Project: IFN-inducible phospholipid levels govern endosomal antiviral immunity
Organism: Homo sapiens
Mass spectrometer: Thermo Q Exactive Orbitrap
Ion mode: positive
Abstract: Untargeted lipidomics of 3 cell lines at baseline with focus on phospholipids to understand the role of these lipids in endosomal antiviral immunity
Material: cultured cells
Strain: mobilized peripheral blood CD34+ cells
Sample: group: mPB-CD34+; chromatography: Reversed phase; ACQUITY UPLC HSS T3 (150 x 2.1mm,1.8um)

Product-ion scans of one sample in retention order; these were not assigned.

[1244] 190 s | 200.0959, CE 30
176.9830 (100), 98.9758 (77), 175.9851 (57), 116.9861 (45), 114.9830 (43), 158.9724 (43), 116.9724 (34), 177.9803 (33), 153.9669 (28), 135.9564 (24)

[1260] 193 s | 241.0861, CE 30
98.9759 (100), 116.9862 (57), 158.0124 (23), 176.9828 (22), 175.9854 (18), 158.9724 (17), 140.0018 (16), 134.9964 (15), 160.0452 (14), 177.9805 (10)

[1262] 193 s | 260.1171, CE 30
98.9758 (100), 116.9862 (44), 176.9831 (32), 158.0123 (21), 134.9967 (18), 164.9303 (17), 158.9721 (17), 175.9851 (12), 140.0020 (10), 160.0456 (10)

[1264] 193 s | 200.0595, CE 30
176.9830 (100), 98.9758 (94), 175.9852 (65), 114.9830 (50), 158.9725 (49), 116.9860 (42), 116.9724 (39), 177.9801 (35), 153.9671 (30), 135.9565 (28)

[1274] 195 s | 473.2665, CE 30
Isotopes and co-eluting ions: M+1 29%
59.0612 (100), 102.0919 (98), 154.8741 (21), 167.8170 (21), 103.0952 (20)

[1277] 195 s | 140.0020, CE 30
58.0660 (100), 72.0816 (36), 84.0814 (25), 56.0504 (17), 70.0660 (8), 57.0708 (7), 116.9721 (5), 86.0972 (4), 138.1279 (4), 124.1121 (3)

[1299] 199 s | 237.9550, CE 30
118.1229 (100), 175.9850 (17), 98.9758 (14), 132.1383 (11), 119.1264 (9), 116.9862 (6), 176.9826 (5), 103.0757 (5), 158.0125 (4), 157.9747 (4)

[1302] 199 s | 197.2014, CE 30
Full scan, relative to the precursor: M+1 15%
176.9829 (100), 175.9852 (84), 98.9758 (75), 158.9724 (50), 114.9829 (46), 116.9860 (39), 116.9724 (37), 153.9672 (24), 157.9746 (24), 135.9564 (22)

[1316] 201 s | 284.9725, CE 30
164.9308 (100), 104.9926 (68), 221.1894 (65), 59.0612 (64), 120.9669 (64), 249.1850 (57), 148.9592 (47), 65.0142 (46), 69.0707 (45), 71.9062 (45)

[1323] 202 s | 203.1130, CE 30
177.9803 (100), 98.9758 (86), 176.9830 (81), 114.9831 (68), 118.9674 (59), 116.9865 (47), 135.9563 (44), 133.9909 (40), 153.9670 (39), 142.0347 (37)

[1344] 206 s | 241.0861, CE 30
98.9759 (100), 116.9862 (46), 176.9832 (24), 158.0125 (18), 134.9966 (18), 175.9851 (17), 140.0017 (15), 160.0453 (12), 158.9724 (10), 177.9809 (8)

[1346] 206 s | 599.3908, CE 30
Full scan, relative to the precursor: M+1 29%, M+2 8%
102.0919 (100), 599.3901 (40), 216.1231 (36), 137.0923 (30), 123.0615 (30), 92.0782 (27), 80.0281 (26)

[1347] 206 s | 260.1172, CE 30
98.9758 (100), 116.9863 (52), 176.9828 (36), 158.0126 (22), 158.9723 (21), 134.9968 (16), 164.9300 (15), 175.9854 (12), 140.0019 (12), 176.0231 (11)

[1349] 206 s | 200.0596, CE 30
176.9830 (100), 98.9759 (87), 175.9853 (61), 116.9861 (45), 114.9830 (45), 158.9724 (44), 116.9725 (35), 177.9803 (34), 153.9669 (29), 135.9566 (23)

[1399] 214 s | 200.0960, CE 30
176.9829 (100), 98.9758 (79), 175.9852 (56), 114.9829 (49), 116.9860 (45), 158.9724 (44), 116.9724 (33), 153.9669 (30), 177.9803 (29), 135.9565 (29)

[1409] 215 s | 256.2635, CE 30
175.9860 (100), 98.9757 (88), 176.0226 (81), 158.0123 (61), 256.2630 (53), 194.9936 (47), 176.9819 (43), 157.9748 (29), 116.9861 (28), 116.9722 (27)

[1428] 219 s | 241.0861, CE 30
98.9759 (100), 116.9861 (47), 176.9831 (23), 158.0125 (17), 175.9850 (16), 134.9965 (15), 158.9723 (14), 140.0019 (11), 160.0452 (11), 114.9832 (8)

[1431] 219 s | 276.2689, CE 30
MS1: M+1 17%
98.9759 (100), 276.2686 (57), 274.2744 (50), 176.9829 (46), 116.9863 (44), 149.0231 (41), 194.9938 (29), 146.1537 (27), 91.0547 (27), 176.0233 (22)

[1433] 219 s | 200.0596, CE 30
176.9831 (100), 98.9759 (91), 175.9852 (64), 114.9830 (51), 116.9861 (49), 158.9725 (47), 116.9725 (37), 153.9672 (35), 177.9803 (32), 135.9566 (29)

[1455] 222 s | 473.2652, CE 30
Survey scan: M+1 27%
59.0613 (100), 99.1160 (19), 117.3945 (18), 310.5102 (18), 142.3189 (17), 167.4955 (17), 178.1452 (17), 83.7913 (17), 96.2867 (16)

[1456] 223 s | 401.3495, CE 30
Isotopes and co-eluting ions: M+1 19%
240.2324 (100), 241.2346 (16), 59.0612 (8), 250.2467 (7), 88.1132 (7), 105.0752 (7), 124.9300 (6), 128.9525 (6)

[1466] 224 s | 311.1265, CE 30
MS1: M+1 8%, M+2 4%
142.9387 (100), 311.1264 (63), 111.1168 (29), 59.0612 (27), 92.0793 (24)

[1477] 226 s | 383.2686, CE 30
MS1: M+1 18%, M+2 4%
59.0613 (100), 60.0647 (2)

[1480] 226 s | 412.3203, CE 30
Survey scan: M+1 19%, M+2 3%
59.0613 (100), 88.1127 (81), 89.1162 (5), 311.1275 (4), 60.0645 (3), 74.0970 (2)

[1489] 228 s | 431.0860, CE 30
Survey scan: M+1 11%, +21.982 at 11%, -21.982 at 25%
142.9483 (100), 311.1274 (46), 104.9929 (30), 194.9252 (28), 92.0796 (27), 59.0613 (24), 89.0610 (21), 61.9954 (17)

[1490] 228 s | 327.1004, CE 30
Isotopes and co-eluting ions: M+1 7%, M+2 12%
155.2873 (100), 108.0690 (91), 267.6349 (87), 187.8562 (87), 110.7815 (86), 57.5312 (86), 67.2327 (83), 60.4245 (77)

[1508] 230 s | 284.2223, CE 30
164.9299 (100), 83.0863 (94), 111.1174 (88), 95.0864 (80), 249.1888 (79), 104.9923 (75), 59.0613 (74), 101.9064 (64), 75.9720 (56)

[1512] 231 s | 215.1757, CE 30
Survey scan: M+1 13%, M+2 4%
98.9759 (100), 194.9934 (88), 215.1764 (69), 114.0919 (64), 176.9828 (58), 175.9852 (58), 116.9860 (47), 158.0127 (37), 155.1176 (37), 116.9721 (36)

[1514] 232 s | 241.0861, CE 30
98.9759 (100), 116.9862 (41), 176.9833 (24), 158.0125 (23), 175.9849 (15), 158.9722 (13), 160.0453 (13), 140.0021 (12), 134.9967 (11), 177.9810 (9)

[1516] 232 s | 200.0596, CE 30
176.9832 (100), 98.9759 (89), 175.9852 (58), 158.9725 (43), 114.9830 (42), 116.9862 (41), 116.9724 (33), 153.9671 (32), 177.9804 (30), 135.9565 (26)

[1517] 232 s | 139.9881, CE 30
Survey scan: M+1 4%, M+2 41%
58.0660 (100), 72.0816 (38), 84.0814 (26), 56.0504 (17), 70.0660 (9), 57.0708 (7), 116.9724 (4), 86.0971 (4), 124.1123 (3), 138.1279 (3)

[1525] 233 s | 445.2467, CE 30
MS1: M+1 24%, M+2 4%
59.0613 (100), 92.0779 (6), 88.3487 (5), 186.0046 (4), 74.2474 (4), 91.5286 (4), 66.3106 (4), 56.3290 (4), 55.8391 (3)

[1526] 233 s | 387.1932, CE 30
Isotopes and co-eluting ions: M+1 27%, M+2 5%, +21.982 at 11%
331.1303 (100), 175.0153 (59), 105.0704 (28), 83.0501 (24), 332.1344 (23), 231.0787 (21), 92.0755 (18), 227.0466 (17)

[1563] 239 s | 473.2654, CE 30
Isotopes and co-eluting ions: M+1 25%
59.0613 (100), 432.1432 (29), 273.2284 (25), 155.8963 (22), 279.8202 (21)

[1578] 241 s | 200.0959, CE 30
176.9830 (100), 98.9758 (89), 175.9852 (67), 114.9829 (58), 158.9724 (48), 116.9860 (47), 116.9724 (39), 153.9670 (31), 177.9804 (31), 135.9565 (30)

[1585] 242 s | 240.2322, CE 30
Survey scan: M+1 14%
98.9758 (100), 116.9861 (49), 240.2321 (48), 176.9828 (22), 158.0126 (20), 175.9853 (18), 134.9966 (13), 140.0018 (13), 158.9717 (11), 177.9807 (8)

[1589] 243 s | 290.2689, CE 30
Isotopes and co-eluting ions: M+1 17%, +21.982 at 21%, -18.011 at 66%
290.2683 (100), 278.0425 (32), 55.3202 (31), 128.9537 (30), 68.5675 (27), 70.7883 (26), 67.6050 (25), 79.6035 (25), 50.1172 (24), 65.3943 (22)

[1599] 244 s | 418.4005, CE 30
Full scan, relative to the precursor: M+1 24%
171.1378 (100), 240.2317 (92), 364.8517 (23), 59.0613 (23), 71.0865 (23), 358.0667 (21), 57.0707 (21), 92.0775 (20), 384.7531 (20), 85.1021 (19)

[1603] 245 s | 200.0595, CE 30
176.9830 (100), 98.9759 (88), 175.9853 (62), 116.9861 (49), 114.9830 (46), 158.9724 (43), 116.9724 (39), 153.9671 (35), 177.9802 (30), 135.9564 (27)

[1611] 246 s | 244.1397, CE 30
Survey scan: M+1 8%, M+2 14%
98.9757 (100), 116.9862 (60), 119.0193 (54), 161.0657 (44), 160.0456 (44), 142.0349 (31), 101.0088 (29), 179.0762 (26), 177.9809 (18), 104.9927 (15)

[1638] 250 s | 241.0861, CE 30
98.9758 (100), 116.9862 (52), 176.9832 (24), 158.0126 (19), 140.0021 (16), 175.9852 (15), 158.9724 (14), 160.0450 (11), 134.9967 (9), 177.9810 (7)

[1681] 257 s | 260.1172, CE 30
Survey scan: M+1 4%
98.9759 (100), 116.9862 (44), 176.9833 (31), 158.0126 (20), 158.9728 (15), 176.0230 (14), 134.9966 (13), 177.0434 (12), 140.0018 (10), 114.9832 (9)

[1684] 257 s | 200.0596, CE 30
98.9759 (100), 176.9831 (94), 175.9854 (63), 116.9861 (50), 114.9830 (48), 158.9724 (45), 116.9725 (41), 153.9672 (31), 177.9804 (31), 135.9566 (27)

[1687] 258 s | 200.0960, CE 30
176.9830 (100), 98.9759 (94), 175.9853 (62), 114.9830 (54), 116.9860 (44), 158.9724 (40), 116.9724 (37), 177.9801 (32), 153.9671 (31), 135.9566 (25)

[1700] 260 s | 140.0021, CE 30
58.0661 (100), 72.0816 (36), 84.0815 (25), 56.0504 (18), 70.0660 (8), 57.0709 (8), 116.9722 (4), 86.0971 (4), 138.1275 (3), 124.1121 (3)

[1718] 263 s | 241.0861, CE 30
98.9758 (100), 116.9862 (46), 158.0127 (20), 176.9831 (18), 175.9851 (16), 140.0021 (15), 158.9722 (14), 134.9970 (12), 160.0457 (10), 103.0759 (7)

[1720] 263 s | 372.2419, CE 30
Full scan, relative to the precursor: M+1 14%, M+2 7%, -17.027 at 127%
107.0705 (100), 129.0549 (94), 71.0859 (39), 111.0440 (38), 61.0242 (30), 59.0616 (29)

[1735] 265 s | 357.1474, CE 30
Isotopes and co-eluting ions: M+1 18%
103.0757 (100), 59.0500 (15), 59.0612 (11), 240.2319 (10), 214.2315 (10), 107.9630 (9), 55.9170 (8), 62.8948 (8)

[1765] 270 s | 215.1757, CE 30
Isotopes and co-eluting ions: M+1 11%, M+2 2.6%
215.1751 (100), 98.9758 (95), 194.9936 (92), 175.9858 (86), 155.1180 (77), 176.9833 (76), 116.9858 (53), 114.0915 (47), 134.9727 (35), 131.9956 (35)

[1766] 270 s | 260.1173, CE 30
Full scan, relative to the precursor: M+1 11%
98.9758 (100), 116.9862 (39), 176.9834 (27), 158.0127 (20), 158.9727 (15), 134.9966 (14), 160.0457 (11), 176.0228 (9), 177.0435 (9), 114.9828 (8)

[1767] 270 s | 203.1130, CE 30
149.0233 (100), 98.9759 (47), 177.9800 (47), 176.9829 (46), 57.0708 (32), 118.9677 (31), 116.9863 (26), 114.9830 (22), 153.9667 (20), 158.9726 (19)

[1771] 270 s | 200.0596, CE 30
176.9830 (100), 98.9758 (86), 175.9852 (57), 158.9724 (49), 116.9860 (45), 114.9829 (43), 177.9802 (34), 153.9671 (34), 116.9724 (34), 135.9566 (27)

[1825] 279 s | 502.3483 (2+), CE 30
89.0604 (100), 674.1880 (67), 314.0370 (67), 931.4775 (64), 102.1281 (63), 438.5672 (63), 400.3181 (58), 88.1127 (57), 140.7916 (56), 71.0388 (55)

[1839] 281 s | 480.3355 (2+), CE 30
89.0604 (100), 136.9402 (96), 395.7152 (65), 793.2388 (62), 908.9198 (61), 758.1901 (58), 199.3502 (57), 390.4392 (54), 110.9963 (54), 82.3850 (46)

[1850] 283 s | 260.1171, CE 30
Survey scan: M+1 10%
98.9759 (100), 116.9862 (43), 176.9830 (22), 158.0124 (19), 158.9723 (15), 134.9962 (12), 176.0230 (10), 160.0456 (10), 140.0021 (10), 177.0436 (8)

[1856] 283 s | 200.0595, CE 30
176.9831 (100), 98.9758 (93), 175.9853 (66), 116.9860 (50), 114.9830 (49), 158.9723 (40), 116.9724 (39), 177.9802 (39), 153.9669 (30), 135.9565 (26)

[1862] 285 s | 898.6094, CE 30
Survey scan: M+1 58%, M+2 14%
89.0604 (100), 87.0446 (46), 247.2044 (41), 824.2014 (39), 181.9454 (35), 262.7208 (35)

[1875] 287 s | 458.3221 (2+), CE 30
92.0761 (100), 89.0600 (62), 71.0864 (55), 865.9916 (39), 717.8203 (38), 435.0968 (36), 885.1733 (36), 181.2729 (35), 66.4836 (31), 64.0565 (29)

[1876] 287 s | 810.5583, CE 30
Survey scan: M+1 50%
92.0792 (100), 89.0605 (63), 92.0737 (63), 312.2941 (41), 492.2311 (37), 359.8607 (37), 71.0861 (34), 58.9616 (29)

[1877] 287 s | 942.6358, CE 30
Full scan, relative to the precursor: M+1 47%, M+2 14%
92.0767 (100), 133.0863 (68), 89.0601 (65), 241.7943 (58), 330.9767 (51), 756.5324 (51)
